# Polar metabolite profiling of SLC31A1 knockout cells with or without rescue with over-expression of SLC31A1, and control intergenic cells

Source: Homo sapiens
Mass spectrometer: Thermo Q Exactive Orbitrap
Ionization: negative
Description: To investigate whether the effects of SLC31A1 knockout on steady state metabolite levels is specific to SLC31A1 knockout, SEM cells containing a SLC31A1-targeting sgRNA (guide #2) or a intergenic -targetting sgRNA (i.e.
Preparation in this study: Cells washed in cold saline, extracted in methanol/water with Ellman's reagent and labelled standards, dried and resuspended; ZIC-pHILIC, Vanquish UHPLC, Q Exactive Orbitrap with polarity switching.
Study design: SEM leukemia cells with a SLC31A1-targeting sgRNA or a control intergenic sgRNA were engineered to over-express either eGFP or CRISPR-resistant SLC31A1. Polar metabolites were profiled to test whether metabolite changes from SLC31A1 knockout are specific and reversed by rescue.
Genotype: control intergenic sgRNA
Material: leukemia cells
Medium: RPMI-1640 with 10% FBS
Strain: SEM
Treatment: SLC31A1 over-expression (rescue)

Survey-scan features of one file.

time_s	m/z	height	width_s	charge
522	466.961	4.2e5	8	-
522	370.973	4.1e5	6	-
522	335.063	4.0e5	5	-
522	427.053	3.7e5	6	-
522	275.935	3.6e5	8	-
522	460.961	3.4e5	5	-
522	366.987	3.4e5	10	-
522	333.916	3.1e5	3	-
522	306.064	3.1e5	6	-
523	290.088	3.1e6	11	-
523	261.073	1.0e6	13	-
523	370.992	3.2e5	6	-
524	294.010	3.6e6	8	1
524	312.909	3.4e6	14	1
524	153.869	2.8e6	19	-
524	132.868	2.6e6	30	-
524	330.919	2.5e6	13	1
524	217.083	2.5e6	11	-
524	326.065	2.0e6	8	1
524	185.987	1.8e6	16	-
524	100.041	1.5e6	11	-
524	276.932	1.3e6	14	-
524	235.057	1.2e6	8	-
524	361.008	1.2e6	14	-
524	159.011	9.0e5	11	-
524	183.013	8.9e5	19	-
524	329.923	8.4e5	10	-
524	272.884	8.2e5	13	-
524	253.942	8.2e5	8	-
524	251.945	7.4e5	13	-
524	102.020	7.1e5	11	-
524	132.030	6.1e5	16	-
524	360.988	5.5e5	8	-
524	116.035	5.4e5	13	-
524	337.899	5.1e5	10	-
524	154.869	4.8e5	13	-
524	394.931	4.7e5	6	-
524	259.921	4.7e5	10	-
524	303.036	4.5e5	18	-
524	169.062	4.5e5	6	-
524	395.007	4.3e5	7	-
524	396.866	4.2e5	11	-
524	298.970	3.1e5	5	-
525	283.030	1.7e6	14	-
525	130.889	3.5e6	14	1
525	193.035	2.3e6	13	-
525	253.056	2.2e6	11	1
525	258.921	1.8e6	14	-
525	96.922	9.9e5	14	-
525	130.015	9.8e5	17	-
525	311.912	9.7e5	13	-
525	371.987	9.4e5	8	-
525	219.062	8.5e5	13	-
525	196.029	6.9e5	8	-
525	160.062	6.1e5	10	-
525	214.997	6.0e5	14	-
525	180.991	5.7e5	6	-
525	257.925	5.5e5	15	-
525	291.092	5.5e5	8	-
525	200.951	5.5e5	14	-
525	148.994	5.4e5	14	-
525	166.018	5.0e5	13	-
525	280.995	4.5e5	8	-
525	216.993	4.1e5	11	-
525	173.958	4.0e5	11	-
525	244.046	3.5e5	8	-
527	128.892	2.9e6	14	1
527	252.942	2.6e6	15	-
527	319.007	2.4e6	14	-
527	197.958	1.9e6	13	-
527	134.865	1.9e6	30	-
527	134.046	1.8e6	14	-
527	204.051	1.7e6	13	-
527	287.912	1.7e6	13	-
527	364.890	1.5e6	10	1
527	220.046	1.4e6	12	-
527	234.931	1.4e6	13	-
527	310.902	1.2e6	10	1
527	254.939	1.2e6	13	-
527	136.863	1.1e6	27	-
527	211.931	1.0e6	14	-
527	199.954	7.5e5	11	-
527	173.057	7.4e5	13	-
527	234.922	7.3e5	14	-
527	346.879	7.1e5	12	-
527	118.015	6.9e5	13	-
527	178.036	6.4e5	8	-
527	233.935	6.4e5	7	-
527	390.049	6.0e5	10	-
527	286.003	5.7e5	11	-
527	370.870	5.3e5	10	-
527	360.012	4.9e5	10	-
527	329.029	4.8e5	13	-
527	353.877	4.3e5	6	-
527	392.944	3.5e5	5	-
527	248.054	3.0e5	8	-
528	335.902	3.1e5	10	-
528	172.958	3.7e6	14	-
528	268.902	1.8e6	13	-
528	314.906	1.7e6	14	-
